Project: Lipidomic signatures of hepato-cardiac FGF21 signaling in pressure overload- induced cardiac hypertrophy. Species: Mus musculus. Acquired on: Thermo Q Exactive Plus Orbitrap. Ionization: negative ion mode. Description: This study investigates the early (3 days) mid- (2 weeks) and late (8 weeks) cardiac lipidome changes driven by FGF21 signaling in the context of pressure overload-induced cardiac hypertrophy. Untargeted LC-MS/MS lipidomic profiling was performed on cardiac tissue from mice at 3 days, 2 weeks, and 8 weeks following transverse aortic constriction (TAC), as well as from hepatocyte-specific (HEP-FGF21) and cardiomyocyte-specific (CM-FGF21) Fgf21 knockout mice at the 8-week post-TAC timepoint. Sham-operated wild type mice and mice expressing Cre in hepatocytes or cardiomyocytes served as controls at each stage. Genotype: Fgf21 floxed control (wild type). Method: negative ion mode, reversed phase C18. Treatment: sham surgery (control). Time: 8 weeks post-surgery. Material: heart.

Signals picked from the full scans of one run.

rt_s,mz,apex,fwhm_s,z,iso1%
445,709.6470,8.1e4,20,-,-
445,895.4434,7.9e4,11,-,-
445,304.8660,7.1e4,13,-,-
446,174.8598,3.7e5,17,-,-
446,179.8590,2.6e5,14,-,-
446,210.8479,2.0e5,6,-,-
446,180.8548,1.5e5,21,-,-
446,214.8507,1.4e5,17,-,-
446,762.5661,1.3e5,22,1,54
446,205.8769,1.1e5,18,-,-
446,159.9776,1.1e5,25,-,-
446,734.5139,8.1e4,8,1,59
446,150.8883,8.1e4,25,-,-
446,184.8576,7.6e4,13,-,-
446,212.1033,6.6e4,14,-,-
446,277.0109,6.4e4,14,-,-
446,181.0859,6.3e4,27,-,-
447,240.8250,3.1e5,14,-,-
447,336.8563,2.7e5,16,-,-
447,201.8582,2.3e5,12,-,-
447,245.8242,2.1e5,19,-,-
447,333.8565,1.8e5,27,-,-
447,335.8566,1.5e5,12,-,-
447,207.8777,1.4e5,14,-,-
447,332.8558,8.8e4,20,-,-
447,447.0276,7.0e4,25,-,-
447,547.0216,6.3e4,25,-,-
448,861.5939,1.2e5,19,-,-
448,338.8580,1.0e5,21,-,-
448,244.8228,3.1e5,16,-,-
448,248.8257,1.8e5,17,-,-
448,330.8575,1.7e5,15,-,-
448,722.5140,1.4e5,8,-,-
448,247.8237,6.0e4,19,-,-
449,242.8232,2.0e5,19,-,-
449,241.0102,9.9e4,20,-,-
450,172.0968,3.9e5,31,1,14
450,860.5916,3.4e5,26,-,-
450,243.8240,3.1e5,20,-,-
450,334.8555,1.5e5,17,-,-
450,868.5990,8.4e4,10,-,-
450,840.6216,7.8e4,24,-,-
450,571.0412,6.5e4,24,-,-
450,307.0022,6.3e4,21,-,-
451,844.5962,1.4e5,27,-,-
451,897.4598,1.2e5,8,1,48
451,243.9058,1.0e5,12,-,-
451,742.6328,9.0e4,12,-,-
451,864.4501,8.7e4,16,-,-
451,180.9884,8.3e4,20,-,-
451,283.0012,7.7e4,18,-,-
451,216.8532,7.4e4,10,-,-
451,166.0862,6.8e4,20,-,-
451,827.5649,6.7e4,17,-,-
451,849.4577,6.5e4,6,-,-
451,257.0050,6.1e4,23,-,-
451,429.0372,6.0e4,15,-,-
452,766.5303,4.1e5,18,1,17
452,242.9056,3.5e5,12,-,-
452,1207.7700,1.4e5,7,-,-
452,233.0039,9.1e4,24,-,-
452,156.0654,7.1e4,17,-,-
452,633.0373,6.6e4,17,-,-
452,300.9919,6.2e4,27,-,-
453,298.1566,9.5e4,16,-,-
453,245.0042,8.3e4,14,-,-
453,297.1466,8.2e4,34,-,-
454,762.6011,2.2e5,28,-,-
454,752.5248,1.9e5,8,1,41
454,212.9102,9.1e4,11,-,-
454,913.4540,8.8e4,12,-,-
454,245.8947,8.7e4,8,-,-
454,341.0041,8.5e4,13,-,-
454,192.9884,8.4e4,24,-,-
454,529.0306,7.3e4,35,-,-
454,511.0402,6.0e4,16,-,-
454,199.8502,2.0e5,11,-,-
454,243.8992,1.6e5,9,-,-
454,826.5618,1.3e5,25,-,-
454,325.1807,1.2e5,26,-,-
454,246.9998,9.5e4,19,-,-
454,323.0137,9.4e4,22,-,-
454,244.8970,8.5e4,8,-,-
454,339.0084,8.0e4,28,-,-
454,463.0226,7.5e4,30,-,-
454,1208.7731,7.5e4,9,-,-
454,214.9930,7.2e4,16,-,-
454,469.0296,6.8e4,29,-,-
456,159.8836,2.8e5,27,1,15
456,236.9953,7.5e4,17,-,-
456,337.0297,7.4e4,19,-,-
456,321.0180,7.1e4,20,-,-
456,433.0120,6.2e4,15,-,-
457,186.1125,1.7e5,28,-,-
457,170.9862,1.2e5,29,-,-
457,311.1638,1.2e5,15,-,-
457,219.1133,1.2e5,29,-,-
457,279.1716,1.0e5,14,-,-
457,405.0175,7.8e4,16,-,-
457,209.0035,7.4e4,9,-,-
457,875.5662,6.6e4,9,-,-
457,914.4548,6.1e4,9,-,-
457,778.5611,3.7e5,7,-,-
457,164.8943,3.6e5,27,-,-
457,342.8557,1.1e5,10,-,-
457,383.0154,8.0e4,27,-,-
457,487.0205,7.4e4,20,-,-
457,162.8872,7.4e4,16,-,-
457,305.0231,6.4e4,19,-,-
457,465.0179,6.3e4,19,-,-
457,235.1449,6.0e4,24,-,-
458,221.1290,1.3e5,20,-,-
458,763.6046,1.2e5,15,-,-
458,368.9995,7.4e4,12,-,-
458,565.0489,6.8e4,16,-,-
458,501.0365,6.1e4,15,-,-
459,341.8580,6.5e4,9,-,-
460,391.2265,6.6e4,29,-,-
461,415.0214,7.6e4,30,-,-
461,479.0340,6.3e4,19,-,-
461,842.5915,1.3e5,7,-,-
461,1029.5252,6.9e4,3,-,-
461,235.9305,6.1e4,7,-,-
461,238.9320,6.0e4,19,-,-
462,1027.5227,3.2e5,17,-,-
462,946.5804,1.8e5,15,-,-
462,864.6129,1.5e5,6,1,46
462,175.8875,1.2e5,20,-,-
462,154.9728,1.1e5,16,-,-
462,437.0236,8.1e4,30,-,-
462,533.0427,6.8e4,16,-,-
463,198.9409,4.0e5,45,-,-
463,219.8778,3.8e5,11,-,-
463,155.8857,3.8e5,25,-,-
463,189.8879,3.7e5,26,-,-
463,160.8848,3.5e5,13,-,-
463,216.8788,3.3e5,8,-,-
463,224.8795,2.7e5,10,-,-
463,220.8768,2.6e5,25,-,-
463,1026.5235,1.7e5,22,-,-
463,236.9298,1.7e5,25,-,-
463,180.9722,1.7e5,13,-,-
463,233.9301,1.4e5,17,-,-
463,243.0772,1.2e5,43,-,-
463,176.8864,1.1e5,30,-,-
463,229.0089,8.3e4,24,-,-
463,778.5416,7.6e4,3,-,-
463,399.0267,7.6e4,12,-,-
463,353.0248,6.7e4,24,-,-
463,247.1086,6.6e4,10,-,-
464,163.8864,2.8e5,24,-,-
464,218.8770,1.8e5,10,-,-
464,221.8781,1.7e5,30,-,-
464,672.4982,1.2e5,7,-,-
464,913.5805,1.1e5,4,-,-
464,401.0060,8.4e4,54,-,-
465,178.9765,1.0e5,6,-,-
465,291.0074,9.7e4,20,-,-
465,212.9972,9.6e4,25,-,-
465,615.0465,6.1e4,21,-,-
466,157.8840,1.8e5,51,-,-
466,877.7405,1.4e5,9,-,-
466,206.9717,1.3e5,8,-,-
466,887.5655,1.2e5,8,-,-
466,180.8892,1.0e5,10,-,-
466,235.1083,8.3e4,36,-,-
466,219.0044,6.5e4,61,-,-
466,206.9416,3.2e5,51,-,-
466,862.5622,1.0e5,15,-,-
466,163.8878,8.3e4,6,-,-
467,896.5861,2.7e5,13,-,-
467,178.8871,2.2e5,14,-,-
467,870.4468,1.6e5,9,1,86
467,871.5669,1.4e5,9,-,-
467,174.8868,7.4e4,23,-,-
467,195.0063,6.1e4,10,-,-
468,203.9401,2.9e5,52,-,-
468,172.8885,8.7e4,33,-,-
468,264.9907,6.7e4,41,-,-
469,186.8869,3.7e5,25,-,-
469,883.6054,1.7e5,8,-,-
469,838.4334,1.6e5,5,-,-
469,230.9311,1.3e5,50,-,-
469,715.5639,1.2e5,6,-,-
469,283.2641,1.1e5,8,-,-
469,497.0245,9.5e4,18,-,-
469,371.0153,9.1e4,39,-,-
469,715.5768,8.5e4,12,-,-
469,623.0339,7.4e4,44,-,-
469,894.3945,7.3e4,6,-,-
469,267.0062,6.4e4,24,-,-
470,818.5516,4.1e5,3,1,83
470,822.4396,3.7e5,7,1,60
470,898.3954,2.1e5,6,1,69
470,1028.5243,1.7e5,21,1,46
470,802.5399,1.3e5,9,-,-
470,816.5552,1.2e5,6,-,-
470,947.5812,1.1e5,4,-,-
470,174.0759,7.9e4,15,-,-
470,992.5692,3.3e5,17,1,72
470,907.6178,7.7e4,5,-,-
470,601.0307,6.5e4,32,-,-
470,573.0565,6.1e4,7,-,-
471,890.4657,9.4e4,5,-,-
472,836.7736,1.3e5,10,-,-
472,174.8598,8.4e4,9,-,-
472,192.9885,7.4e4,34,-,-
473,926.4108,2.8e5,6,1,41
473,864.4505,2.3e5,8,-,-
473,924.4109,2.1e5,6,-,-
473,925.4119,2.0e5,6,-,-
473,923.4116,1.9e5,6,-,-
473,920.4118,1.8e5,6,-,-
473,896.4600,1.1e5,11,-,-
473,922.4103,9.5e4,3,-,-
473,447.0276,8.8e4,7,-,-
473,485.0246,7.5e4,8,-,-
473,812.5448,7.5e4,5,-,-
473,477.0378,7.3e4,6,-,-
473,533.0425,7.1e4,33,-,-
473,661.0311,6.6e4,13,-,-
473,523.0223,6.0e4,8,-,-
474,387.0270,1.0e5,59,-,-
474,160.9726,8.2e4,36,-,-
474,515.0149,7.0e4,36,-,-
474,230.9879,6.6e4,13,-,-
474,559.0412,6.6e4,18,-,-
474,220.9837,6.4e4,28,-,-
475,897.4585,2.1e5,12,1,75
475,174.9549,8.9e4,40,-,-
475,358.9975,6.5e4,7,-,-
475,1482.0903,1.8e5,8,1,76
475,865.4530,1.1e5,9,-,-
475,579.0277,8.2e4,35,-,-
475,300.9918,6.2e4,16,-,-
475,739.0602,6.1e4,8,-,-
476,833.7589,3.6e5,10,-,-
476,926.4926,1.1e5,9,-,-
476,193.9257,1.0e5,22,-,-
476,529.0306,8.7e4,28,-,-
476,928.4915,8.4e4,10,-,-
476,309.1746,6.7e4,22,-,-
476,369.0362,6.5e4,29,-,-
476,409.0310,6.0e4,6,-,-
477,718.5405,3.0e5,11,1,36
477,836.5817,3.0e5,11,1,50
477,860.4540,8.0e4,5,-,-
477,559.0210,7.5e4,26,-,-
477,846.5482,7.5e4,7,-,-
477,709.6471,6.8e4,24,-,-
477,892.5384,1.2e5,10,1,82
477,455.0142,6.8e4,30,-,-
477,182.9864,6.5e4,35,-,-
478,795.5511,1.5e5,13,1,55
478,832.7526,1.1e5,10,-,-
478,255.2329,8.4e4,24,-,-
478,593.0437,7.8e4,36,-,-
478,273.0168,7.6e4,53,-,-
478,365.0247,7.5e4,35,-,-
478,421.0124,6.3e4,29,-,-
479,815.6016,1.7e5,8,-,-
479,850.5979,1.5e5,9,1,65
479,927.4910,1.3e5,10,-,-
479,323.0137,9.9e4,9,-,-
479,397.0309,8.3e4,39,-,-
479,180.9883,7.4e4,39,-,-
479,159.0551,7.2e4,30,-,-
479,637.0499,6.5e4,15,-,-
480,768.5323,9.3e4,12,1,49
480,187.0966,8.1e4,28,-,-
480,173.0807,7.6e4,20,-,-
480,221.1177,7.5e4,36,-,-
480,569.0243,6.1e4,32,-,-
480,238.9319,8.5e4,19,-,-
480,342.8555,7.6e4,18,-,-
480,403.0215,6.6e4,32,-,-
481,291.0074,1.3e5,23,-,-
481,221.1290,1.1e5,33,-,-
481,371.0151,1.0e5,30,-,-
481,373.0110,9.2e4,18,-,-
481,465.0178,7.4e4,15,-,-
481,487.0205,6.9e4,34,-,-
481,625.0497,6.6e4,34,-,-
481,341.8578,6.3e4,12,-,-
481,591.0281,6.1e4,10,-,-
482,814.5979,3.4e5,11,-,-
482,214.9930,8.9e4,35,-,-
482,511.0399,7.9e4,17,-,-
482,305.0231,7.9e4,25,-,-
482,493.0496,7.6e4,23,-,-
482,844.5960,7.1e4,31,-,-
482,332.9985,6.3e4,6,-,-
482,315.0279,6.1e4,12,-,-
483,219.1132,8.4e4,32,-,-
483,235.1448,7.2e4,24,-,-
483,180.8893,6.9e4,22,-,-
483,615.0461,6.7e4,30,-,-
483,503.0157,6.0e4,18,-,-
484,283.0012,8.2e4,25,-,-
484,675.0472,6.7e4,18,-,-
484,860.5911,1.6e5,30,-,-
484,355.0203,1.1e5,32,-,-
484,186.9977,1.1e5,40,-,-
484,763.6044,9.8e4,28,-,-
484,250.9947,9.7e4,25,-,-
484,162.8872,8.6e4,28,-,-
484,415.0215,8.2e4,40,-,-
484,298.1566,7.3e4,34,-,-
485,333.0184,8.8e4,30,-,-
485,923.4750,8.6e4,9,-,-
485,319.0024,6.9e4,31,-,-
486,501.0365,6.4e4,29,-,-
487,449.0234,6.0e4,12,-,-
487,874.4712,9.7e4,9,-,-
487,337.0298,9.6e4,28,-,-
487,873.5676,9.0e4,15,-,-
487,551.0334,7.6e4,50,-,-
487,924.4769,6.0e4,5,-,-
488,161.8882,9.0e4,13,-,-
488,543.0466,7.2e4,34,-,-
489,164.8942,3.7e5,3,-,-
489,234.9291,1.2e5,45,-,-
489,154.9729,8.6e4,20,-,-
489,427.0213,6.4e4,22,-,-
489,224.9952,6.1e4,32,-,-
490,821.5667,3.4e5,15,1,45
490,814.4331,1.0e5,8,1,65
490,750.5665,8.0e4,4,1,46
490,848.4448,7.0e4,7,-,-
490,163.8884,6.8e4,22,-,-
490,176.0706,6.7e4,23,-,-
490,707.0529,6.6e4,9,-,-
490,918.5546,2.9e5,15,-,-
490,200.9391,2.6e5,52,-,-
490,850.5613,2.5e5,15,1,50
490,798.4400,2.2e5,7,1,46
490,1458.0913,1.7e5,7,1,93
490,843.5934,1.4e5,37,-,-
490,745.5409,9.6e4,8,-,-
490,824.5822,8.0e4,9,-,-
490,846.4444,7.4e4,6,-,-
490,876.3938,7.2e4,14,-,-
490,235.9305,6.8e4,27,-,-
490,740.5243,6.2e4,7,-,-
490,279.1637,6.0e4,6,-,-
490,683.0347,6.0e4,14,-,-
491,158.8918,3.4e5,28,-,-
491,838.5612,1.5e5,18,1,61
491,842.5928,1.4e5,9,-,-
491,866.5930,1.2e5,11,1,53
491,863.5655,7.7e4,37,-,-
491,445.0320,6.9e4,12,-,-
491,796.5452,6.9e4,11,-,-
491,742.6323,6.7e4,19,-,-
492,818.5710,4.0e5,10,1,55
492,847.4424,1.4e5,9,-,-
492,281.2488,1.0e5,14,-,-
492,726.6454,1.0e5,18,-,-
492,469.0298,8.0e4,28,-,-
492,561.0371,7.5e4,28,-,-
492,955.5091,7.2e4,14,-,-
492,741.5934,7.0e4,8,-,-
492,451.0393,6.6e4,37,-,-
492,353.0047,6.3e4,11,-,-
493,872.5647,1.6e5,15,-,-
493,405.0175,9.0e4,35,-,-
493,209.0033,6.8e4,11,-,-
493,269.2125,6.5e4,7,-,-
494,952.5079,1.8e5,15,-,-
494,919.5578,1.6e5,14,1,46
494,744.5388,1.1e5,5,-,-
494,259.0009,9.6e4,32,-,-
494,547.0214,7.8e4,30,-,-
494,154.9913,6.8e4,29,-,-
494,164.8879,1.2e5,23,-,-
494,202.9929,7.2e4,31,-,-
494,611.0342,6.8e4,30,-,-
495,953.5065,2.9e5,17,1,56
495,229.0089,8.7e4,20,-,-
495,828.6322,7.2e4,9,-,-
495,289.0117,6.9e4,30,-,-
495,207.0042,6.9e4,34,-,-
496,246.9998,1.0e5,11,-,-
496,231.0046,6.2e4,29,-,-
496,909.4589,1.4e5,8,-,-
496,351.0089,1.1e5,13,-,-
496,600.5049,9.8e4,7,-,-
496,437.0233,9.7e4,27,-,-
496,178.8570,6.8e4,18,-,-
496,862.5608,6.6e4,11,-,-
496,234.9995,6.4e4,38,-,-
497,827.6290,1.6e5,8,-,-
497,241.0101,1.2e5,12,-,-
497,159.9776,7.3e4,33,-,-
497,413.0259,6.1e4,5,-,-
498,762.6010,1.6e5,29,-,-
498,265.0105,7.0e4,32,-,-
498,864.6133,6.2e4,10,-,-
498,565.0488,6.0e4,36,-,-
499,860.4549,2.7e5,8,-,-
